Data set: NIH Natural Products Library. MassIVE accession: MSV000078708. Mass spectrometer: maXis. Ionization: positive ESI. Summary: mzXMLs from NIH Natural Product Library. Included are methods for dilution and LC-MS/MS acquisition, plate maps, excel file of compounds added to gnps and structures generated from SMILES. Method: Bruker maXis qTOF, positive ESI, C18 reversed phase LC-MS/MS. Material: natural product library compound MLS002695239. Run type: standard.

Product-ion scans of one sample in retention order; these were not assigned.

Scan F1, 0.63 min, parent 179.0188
m/z	101.0047	102.0061	115.9700	141.9540
norm. int.	100.0	18.2	36.4	23.8

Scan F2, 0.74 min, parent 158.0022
m/z	106.9637	113.9637	115.9696	116.0061	124.9726	127.9741	133.9802	134.9449	136.9359	153.9637
norm. int.	50.4	42.2	45.9	39.5	22.0	54.2	100.0	29.3	28.4	40.4

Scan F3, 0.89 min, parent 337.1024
m/z	101.9480	103.8756	134.9513	178.9435	179.9634	180.8977	197.9758	198.9852	200.8623	215.7891	224.8521	242.9165	247.1254
norm. int.	100.0	34.4	51.6	49.5	89.3	54.8	54.8	40.9	33.3	10.8	38.7	47.3	30.1

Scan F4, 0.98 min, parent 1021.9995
m/z	101.0031	519.9933	522.7563	655.6946	692.7340	715.1277	781.2221	789.2195	794.0577	856.6445	944.0001	944.0740	944.9339	944.9890
norm. int.	56.5	40.2	55.4	45.7	38.0	34.8	58.7	28.3	33.7	27.2	100.0	51.1	27.2	30.4

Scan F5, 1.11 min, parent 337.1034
m/z	101.9512	118.9311	186.9355	225.8919	319.3978
norm. int.	100.0	24.3	33.3	45.0	10.8

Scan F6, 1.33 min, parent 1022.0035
m/z	498.4995	519.4862	520.0027	593.8193	654.8748	662.3677	787.5883	874.0684	943.9718	943.9941	944.8183	945.9749	946.9974	949.3630
norm. int.	43.7	30.1	35.0	45.6	31.1	29.1	37.9	29.1	100.0	48.5	31.1	34.0	43.7	29.1

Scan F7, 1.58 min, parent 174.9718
m/z	120.9495	132.0384	156.9640	174.9715
norm. int.	36.5	28.0	33.6	100.0

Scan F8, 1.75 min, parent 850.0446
m/z	206.1258	319.9313	523.7761	593.8140	593.8770	632.4059	647.6924	705.8017	714.3721	807.5181	808.0201	808.9780	814.3362	815.6771
norm. int.	29.4	57.9	34.3	31.4	28.4	100.0	31.4	27.4	37.3	35.3	54.9	28.4	33.3	41.2

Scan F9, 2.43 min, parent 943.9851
m/z	204.0938	342.1556	471.8397	474.7450	619.9066	640.6971	664.7830	715.7622	775.9363	943.9764
norm. int.	12.8	36.2	29.8	30.9	36.2	21.3	38.3	19.2	43.6	100.0

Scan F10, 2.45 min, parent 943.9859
m/z	149.9598	286.1807	469.8444	608.6893	643.7131	763.7050	764.9320	779.5996	809.6132	943.9982
norm. int.	28.3	4.7	9.4	28.3	24.5	32.1	34.0	33.0	32.1	100.0

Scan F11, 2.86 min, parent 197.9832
m/z	100.9710	101.9494	138.9663	139.9755	152.9478	154.0698	174.9744
norm. int.	23.5	100.0	53.1	29.6	31.6	45.9	54.1

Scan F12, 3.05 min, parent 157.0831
m/z	115.9675	116.0082	134.9472	143.4728
norm. int.	46.1	47.1	100.0	58.8

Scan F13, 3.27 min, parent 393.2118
m/z	149.0181	179.0022	211.0586	229.0468	307.1257	325.9727	349.1973	352.1752	378.7163	393.2101
norm. int.	13.2	21.5	5.3	11.8	17.1	13.2	9.2	12.3	14.9	100.0

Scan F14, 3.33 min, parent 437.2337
m/z	126.8351	152.0581	174.9668	182.8974	195.0379	217.0157	219.0641	250.0782	288.1939	371.2354	377.1991	378.2938	435.3960	437.2355
norm. int.	17.9	17.9	23.4	13.9	14.9	19.9	10.4	21.9	16.9	7.5	14.9	17.9	11.4	100.0

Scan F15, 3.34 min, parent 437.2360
m/z	95.0857	141.0420	161.9906	171.1366	231.9141	248.0242	295.1998	310.2447	332.8501	333.1516	376.1776	421.0518	437.2380
norm. int.	22.3	16.1	17.5	4.7	17.5	22.3	16.1	14.2	6.2	12.3	2.4	27.5	100.0

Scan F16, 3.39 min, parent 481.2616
m/z	154.1241	174.9325	254.8881	264.0988	265.0862	272.1023	275.9603	278.1003	289.1305	298.8284	298.9488	302.9955	448.8666	481.2640
norm. int.	19.4	18.4	16.1	24.9	20.7	19.8	18.0	23.5	24.9	22.1	18.0	18.0	24.4	100.0

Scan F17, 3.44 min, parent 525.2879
m/z	114.0571	212.9042	274.8903	314.8574	318.7860	342.9987	369.0069	389.0611	402.1917	417.1076	460.5504	491.6529	517.9123	525.2824
norm. int.	19.9	28.7	22.2	28.7	14.0	26.3	28.7	17.0	15.2	21.1	36.8	19.3	28.7	100.0

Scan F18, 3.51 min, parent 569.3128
m/z	117.0285	228.0955	322.8175	323.1502	325.0958	360.8022	368.0362	391.0616	408.4984	458.2976	460.0120	491.1540	567.2585	569.3135
norm. int.	20.0	15.6	21.3	16.4	20.0	16.0	16.9	14.7	14.2	20.9	17.8	16.0	22.2	100.0

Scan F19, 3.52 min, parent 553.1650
m/z	144.0859	170.0809	185.1068	196.0815	203.0569	228.0865	265.0382	266.0448	267.0426	275.0371	325.0604	325.0994	328.0667	335.0536
norm. int.	46.1	21.6	100.0	26.7	23.3	26.3	36.2	34.5	42.2	36.6	22.4	21.6	22.8	36.2

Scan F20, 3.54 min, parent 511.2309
m/z	117.9886	132.9890	159.9626	207.0875	216.0930	267.1110	267.2683	268.1198	269.1196	321.0713	328.3444	334.0236	346.9761	397.8088
norm. int.	10.3	11.9	13.7	16.2	10.1	100.0	13.7	10.1	10.3	10.1	10.6	10.8	11.1	10.1

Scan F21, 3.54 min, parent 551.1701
m/z	115.9673	183.0881	185.1087	243.1165	265.0394	275.0358	277.0395	305.0359	307.0471	323.0500	325.0508	327.0612	335.0246	431.1390
norm. int.	37.3	76.3	100.0	55.1	66.1	52.5	37.3	37.3	54.2	54.2	69.5	42.4	37.3	48.3

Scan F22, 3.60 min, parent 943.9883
m/z	282.8604	290.9273	367.0485	455.0829	471.0919	511.7441	513.0100	521.6244	604.9532	616.3929	670.2126	742.7900	859.0236	943.9991
norm. int.	34.4	35.3	26.0	39.5	33.6	46.2	26.0	42.8	29.4	24.4	25.2	39.5	30.2	100.0

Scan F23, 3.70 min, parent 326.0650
m/z	159.0482	181.0212	214.0243	222.0381	227.1834	238.9934	255.9895	257.0191	257.0446	287.0504	289.0670	291.6989	303.0207	309.9894
norm. int.	42.7	54.2	43.8	70.8	44.8	39.6	40.6	41.7	33.3	100.0	35.4	35.4	39.6	51.0

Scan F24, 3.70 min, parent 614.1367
m/z	129.0551	177.0109	185.0174	201.0087	219.0293	235.0316	247.0539	287.0576	288.0637	310.0360	325.0088	331.1016	361.0344	471.0956
norm. int.	20.8	19.3	23.0	48.5	25.5	20.4	21.5	100.0	19.3	31.8	27.7	97.1	37.2	36.1

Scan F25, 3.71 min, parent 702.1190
m/z	97.0307	273.0889	331.1113	332.1140	346.3769	362.0218	366.0127	405.0356	432.7971	479.0659	593.8785	617.1525	618.1556	656.0836
norm. int.	23.1	23.1	35.2	20.6	24.1	21.6	24.6	22.1	23.1	29.2	21.1	100.0	31.2	24.1

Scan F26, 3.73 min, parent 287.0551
m/z	107.0541	135.0470	161.0171	165.0165	165.0226	166.0026	175.0147	184.1921	189.0097	228.0663	242.0462	257.0519	266.9992	287.0585
norm. int.	32.3	40.0	30.0	33.8	30.0	33.8	37.7	43.8	30.8	33.1	30.8	32.3	30.0	100.0

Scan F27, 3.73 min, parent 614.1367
m/z	167.1920	211.1168	243.0875	275.0759	287.0560	308.0121	308.0337	325.0109	331.1023	343.0240	344.0326	353.8548	463.1094	471.0723
norm. int.	43.5	62.4	45.9	42.4	100.0	48.2	84.7	63.5	90.6	50.6	70.6	57.7	45.9	43.5

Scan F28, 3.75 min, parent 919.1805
m/z	166.0254	256.9645	321.9283	362.9383	471.0760	539.9329	545.9725	566.9451	658.6700	677.9748	678.9743	739.5123	789.9987	871.4055
norm. int.	37.1	38.5	53.9	43.4	90.2	42.0	37.1	42.0	39.9	73.4	36.4	38.5	100.0	37.1

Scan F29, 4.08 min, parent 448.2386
m/z	178.0792	224.9087	245.1737	249.1178	337.0424	346.8784	347.7034	348.1793	349.1904	359.2430	388.1470	388.9826	397.3925	425.3220
norm. int.	51.0	45.0	41.0	42.0	47.0	33.0	35.0	100.0	53.0	38.0	37.0	36.0	47.0	42.0

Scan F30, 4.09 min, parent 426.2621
m/z	99.0227	112.0770	130.0873	181.1279	228.9863	229.0134	229.1541	231.1614	250.0908	284.1404	323.8664	326.2073	326.2401	362.8242
norm. int.	42.0	50.0	45.5	34.8	41.1	35.7	100.0	42.8	35.7	37.5	39.3	71.4	46.4	35.7

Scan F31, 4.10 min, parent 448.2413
m/z	103.9161	144.0669	249.1213	250.1317	285.1275	287.0429	311.8275	317.1996	345.1325	348.1523	348.1897	349.1913	362.1193	407.2365
norm. int.	35.4	38.2	100.0	47.3	34.5	34.5	35.4	33.6	33.6	43.6	79.1	59.1	43.6	36.4

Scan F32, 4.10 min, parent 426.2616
m/z	112.0758	113.0751	114.0847	212.1469	229.1525	230.1503	233.0702	242.8885	262.8584	266.8846	308.1971	325.6597	326.2097	327.1926
norm. int.	30.6	8.9	15.2	14.4	100.0	10.5	11.3	9.7	9.4	8.9	9.7	10.2	59.4	10.7

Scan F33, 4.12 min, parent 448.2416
m/z	137.0757	154.1021	193.2190	204.8963	230.1234	249.1217	250.1225	253.8410	261.0162	274.1123	282.1245	348.1908	413.2717	445.2441
norm. int.	25.0	21.6	22.1	21.2	21.6	51.5	38.9	20.2	26.0	23.6	20.7	100.0	26.9	20.7

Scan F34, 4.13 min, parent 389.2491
m/z	119.0071	149.0229	199.0218	212.9248	256.9038	283.9394	293.3426	293.8575	299.1558	300.1239	301.1384	313.2141	316.9306	389.2537
norm. int.	33.9	30.5	28.8	37.3	44.1	16.1	16.1	31.3	27.1	20.3	45.8	31.3	34.7	100.0

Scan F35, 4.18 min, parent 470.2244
m/z	95.9689	112.9948	230.9453	259.1033	293.9258	302.1859	326.9651	339.3780	366.1569	370.1776	371.0248	371.1806	395.2058	451.8027
norm. int.	41.5	29.2	39.6	36.8	25.5	32.1	19.8	38.7	20.8	100.0	27.4	57.6	31.1	37.7

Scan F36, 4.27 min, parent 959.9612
m/z	142.1815	193.9920	213.1082	363.2044	420.7262	443.1560	450.1214	457.1761	458.1684	459.1929	473.1513	579.0294	912.9331	957.9883
norm. int.	26.6	29.5	28.1	25.2	26.6	36.0	24.5	100.0	24.5	29.5	27.3	28.1	27.3	25.2

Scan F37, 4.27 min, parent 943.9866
m/z	227.0815	274.1656	426.8761	429.7759	450.1720	454.5278	457.1704	458.1992	545.7905	563.0402	641.9733	678.9344	701.7700	705.0268
norm. int.	22.4	32.8	26.9	29.9	21.6	23.1	100.0	32.8	23.9	22.4	25.4	49.2	22.4	24.6

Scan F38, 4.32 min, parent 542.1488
m/z	193.0583	250.9129	303.1516	332.1241	342.1147	409.9683	420.9985	447.9860	457.1746	457.2104	457.9367	458.1806	459.1846	487.8299
norm. int.	26.3	23.1	22.4	25.0	33.3	22.4	20.5	21.2	100.0	28.9	22.4	35.9	29.5	25.6

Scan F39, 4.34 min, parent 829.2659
m/z	211.0815	267.0960	311.0877	410.1174	422.3799	425.3630	454.1447	457.0334	457.1743	458.1810	459.1858	460.1575	570.5392	661.0721
norm. int.	5.8	5.3	7.1	6.6	6.1	5.4	9.3	5.7	100.0	33.4	13.0	6.1	6.1	6.5

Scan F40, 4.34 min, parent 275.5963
m/z	105.0064	105.8730	107.9700	146.0582	173.0137	189.1023	190.0723	196.0810	211.0497	219.1053	229.0164	231.0237	237.0443	264.0861
norm. int.	58.6	56.3	59.8	100.0	54.0	56.3	55.2	56.3	57.5	66.7	83.9	55.2	55.2	100.0

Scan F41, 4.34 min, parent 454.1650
m/z	211.0896	223.0678	243.7516	246.0874	290.8897	318.8962	324.0526	340.1223	360.6664	365.0909	409.4365	435.1903	439.8051	454.1603
norm. int.	100.0	68.6	59.3	77.9	58.1	52.3	53.5	79.1	53.5	52.3	53.5	52.3	53.5	84.8

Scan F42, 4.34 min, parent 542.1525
m/z	145.0528	156.0923	173.0870	202.9237	319.0668	357.0658	371.9912	393.0204	395.9971	399.3150	412.4059	428.0435	457.1727	458.1573
norm. int.	19.4	18.6	22.8	18.1	22.4	17.3	16.9	16.9	19.4	15.2	22.4	15.2	100.0	19.4

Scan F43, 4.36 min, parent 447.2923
m/z	99.9576	191.1273	194.1632	195.0600	197.8664	199.0496	255.0884	261.9975	277.0657	319.8529	368.8997	420.0841	435.1924	447.2928
norm. int.	26.1	28.0	22.9	31.8	20.4	27.4	32.5	28.7	24.2	26.1	24.2	28.7	20.4	100.0

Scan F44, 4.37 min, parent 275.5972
m/z	146.0649	178.0251	189.0883	197.0638	205.0610	211.0612	218.0683	223.0291	227.0298	227.0867	229.0602	232.0715	237.0754	246.0741
norm. int.	67.9	51.1	61.1	60.3	46.6	48.9	42.0	58.8	49.6	48.1	45.0	40.5	42.7	100.0

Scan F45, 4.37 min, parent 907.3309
m/z	226.1460	376.7584	419.9373	456.1953	457.1754	458.1698	470.6767	473.1526	474.1502	475.1483	526.4851	554.1373	555.1277	714.8295
norm. int.	11.7	14.3	12.4	12.2	49.9	14.5	10.1	100.0	18.8	18.6	10.1	10.1	9.9	9.9

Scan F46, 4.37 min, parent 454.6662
m/z	146.0011	189.1023	211.0839	213.0951	237.0714	239.0605	254.0990	255.0843	330.8014	340.1272	351.0886	422.7193	435.1954	454.6652
norm. int.	22.3	41.8	100.0	25.1	21.9	25.1	30.3	57.0	23.1	52.2	27.9	21.9	49.0	99.2

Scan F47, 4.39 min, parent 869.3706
m/z	156.9438	166.0790	203.1250	232.1352	375.7238	383.0895	433.9767	434.1924	434.9818	435.1927	436.1959	437.1974	457.1784	458.1751
norm. int.	5.6	5.1	6.7	5.3	7.0	5.7	5.8	5.2	6.0	100.0	43.7	9.3	23.6	8.5

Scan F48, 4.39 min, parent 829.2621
m/z	211.0864	239.0420	286.0086	293.0252	350.4139	454.6536	454.9592	455.4135	457.1765	458.1788	459.1798	460.1723	603.1133	687.0410
norm. int.	3.5	2.6	2.9	2.6	2.8	2.6	2.6	2.9	100.0	45.2	10.7	3.3	3.5	3.1

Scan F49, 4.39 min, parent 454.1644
m/z	133.0307	148.0756	160.0130	176.2037	189.0994	209.0852	211.0834	239.0666	255.0763	331.1200	340.1186	348.0002	395.0786	454.1653
norm. int.	98.9	67.0	55.3	56.4	50.0	51.1	84.0	66.0	100.0	55.3	68.1	53.2	54.2	98.9

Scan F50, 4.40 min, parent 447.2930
m/z	116.0874	133.0255	227.0658	272.9961	302.0989	321.1463	331.1164	332.1421	336.0163	341.1250	358.1650	359.1598	444.2781	447.2991
norm. int.	12.4	10.2	22.1	13.2	10.5	12.1	13.5	11.3	11.3	14.3	11.6	12.9	11.3	100.0

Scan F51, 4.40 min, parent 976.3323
m/z	175.0616	340.7832	390.3811	391.9123	399.2314	457.1728	458.1824	459.1759	481.0093	496.3772	634.9609	749.5850	780.1987	780.7491
norm. int.	12.5	13.6	12.9	15.9	12.2	100.0	42.1	14.0	18.1	16.6	12.5	14.0	15.9	19.9

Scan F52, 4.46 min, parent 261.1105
m/z	105.0390	105.1043	133.0281	139.1033	154.0624	155.0100	161.0686	184.0161	217.0831	225.9485	243.0746	245.0708	250.9949	257.0439
norm. int.	40.6	20.8	85.2	39.6	28.7	36.6	100.0	49.5	39.6	34.6	37.6	44.6	31.7	34.6

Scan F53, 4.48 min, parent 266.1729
m/z	103.0416	109.0441	124.0267	128.0305	131.0659	133.0285	134.0379	135.0375	143.8999	147.9839	156.9590	172.0229	222.9908	224.0352
norm. int.	26.4	30.2	33.0	26.9	28.0	100.0	31.9	34.1	27.5	28.6	30.8	31.9	26.9	29.7

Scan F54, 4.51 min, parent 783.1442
m/z	162.0893	288.1636	290.7065	329.0013	350.6787	395.0737	411.0556	412.0612	413.0543	447.0729	475.2824	487.0126	489.2728	518.0211
norm. int.	25.1	25.1	34.5	26.9	25.1	23.4	100.0	49.1	25.7	24.0	40.9	23.4	26.9	32.7

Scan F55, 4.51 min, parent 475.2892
m/z	95.0857	133.0327	190.9156	249.1202	250.1238	261.1060	262.1072	272.0235	290.1839	291.1870	349.1709	375.2381	391.2376	398.1308
norm. int.	18.4	34.9	17.6	82.8	31.8	19.9	17.6	17.6	100.0	60.5	48.7	47.9	18.0	20.3

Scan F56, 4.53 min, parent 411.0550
m/z	105.0308	133.0290	158.0603	171.1494	215.0118	231.0538	241.1884	244.0641	262.0908	264.0567	273.0321	292.0550	384.1301	385.0651
norm. int.	23.6	100.0	27.5	22.0	29.1	23.6	23.6	31.9	23.6	22.0	24.7	25.3	30.2	29.7

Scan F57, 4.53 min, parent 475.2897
m/z	193.0914	193.1329	207.0010	209.1571	210.7576	231.2051	249.1212	250.1227	277.0093	290.1857	291.1925	349.1782	375.2330	376.2331
norm. int.	14.3	21.7	13.8	13.0	14.1	14.6	92.1	25.6	15.3	100.0	58.5	15.6	22.8	15.9

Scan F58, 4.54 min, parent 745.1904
m/z	110.0041	129.8790	133.0293	133.0601	134.0333	288.9206	290.9811	301.8706	339.1647	370.1468	395.0800	395.1259	493.8704	522.5922
norm. int.	19.7	20.5	100.0	22.8	34.3	19.3	20.5	16.5	17.3	23.6	32.7	17.7	22.4	20.5

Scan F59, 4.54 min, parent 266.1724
m/z	103.0293	105.0360	121.9880	132.0496	133.0287	133.9920	140.0035	160.1137	160.9989	174.1043	199.9632	231.0810	244.9803	258.0339
norm. int.	42.3	40.6	35.0	42.3	100.0	39.0	35.0	35.8	39.0	38.2	36.6	55.3	35.0	62.6

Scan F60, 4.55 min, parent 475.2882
m/z	193.1267	194.1301	203.0571	242.1262	249.1227	250.1284	272.1729	290.1859	291.1863	349.1694	375.2444	375.2999	375.8785	472.1710
norm. int.	19.9	14.7	12.3	11.2	68.9	25.3	12.1	100.0	49.9	14.3	20.5	12.1	11.7	13.8
